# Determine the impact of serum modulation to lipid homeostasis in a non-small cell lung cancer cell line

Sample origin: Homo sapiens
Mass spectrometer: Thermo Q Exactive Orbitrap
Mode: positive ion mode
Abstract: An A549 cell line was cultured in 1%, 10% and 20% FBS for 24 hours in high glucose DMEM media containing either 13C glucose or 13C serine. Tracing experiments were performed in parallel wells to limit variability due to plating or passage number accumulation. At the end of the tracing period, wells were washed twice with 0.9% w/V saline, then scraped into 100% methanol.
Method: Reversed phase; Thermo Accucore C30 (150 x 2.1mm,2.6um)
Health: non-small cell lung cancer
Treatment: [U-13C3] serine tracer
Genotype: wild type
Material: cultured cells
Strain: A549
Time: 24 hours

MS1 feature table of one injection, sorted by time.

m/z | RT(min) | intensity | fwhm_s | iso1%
509.474 | 18.00 | 1.7e5 | 11 | -
544.456 | 18.00 | 1.5e5 | 20 | -
329.210 | 18.00 | 1.3e5 | 7 | -
672.493 | 18.00 | 1.2e5 | 3 | -
470.259 | 18.00 | 1.2e5 | 4 | -
516.425 | 18.00 | 1.1e5 | 5 | -
310.143 | 18.00 | 1.1e5 | 9 | -
720.364 | 18.01 | 6.9e5 | 5 | 37
779.577 | 18.01 | 2.3e5 | 10 | -
658.525 | 18.01 | 1.9e5 | 11 | -
701.333 | 18.01 | 1.8e5 | 5 | -
888.637 | 18.01 | 1.7e5 | 6 | -
484.347 | 18.01 | 1.0e5 | 7 | -
712.524 | 18.02 | 5.2e5 | 10 | -
271.168 | 18.02 | 2.8e5 | 38 | -
250.085 | 18.02 | 2.5e5 | 15 | -
338.180 | 18.02 | 1.8e5 | 29 | -
481.443 | 18.02 | 1.5e5 | 9 | -
334.185 | 18.02 | 1.3e5 | 11 | -
299.061 | 18.03 | 4.3e5 | 43 | -
848.269 | 18.03 | 2.7e5 | 6 | -
266.159 | 18.03 | 2.6e5 | 39 | -
842.301 | 18.03 | 2.6e5 | 6 | -
850.270 | 18.03 | 1.8e5 | 5 | -
1100.273 | 18.03 | 1.6e5 | 6 | -
419.315 | 18.03 | 1.5e5 | 15 | -
322.185 | 18.03 | 1.4e5 | 11 | -
441.393 | 18.03 | 1.3e5 | 3 | -
225.042 | 18.04 | 2.7e5 | 38 | -
368.388 | 18.04 | 2.7e5 | 9 | -
924.268 | 18.04 | 1.5e5 | 21 | -
287.200 | 18.04 | 1.3e5 | 8 | -
769.050 | 18.04 | 1.3e5 | 8 | -
851.250 | 18.04 | 1.2e5 | 7 | -
232.391 | 18.04 | 1.2e5 | 7 | -
666.638 | 18.04 | 1.2e5 | 7 | -
292.132 | 18.04 | 1.1e5 | 8 | -
790.742 | 18.05 | 8.1e5 | 5 | 63
261.087 | 18.05 | 7.6e5 | 7 | -
656.524 | 18.05 | 6.1e5 | 4 | 39
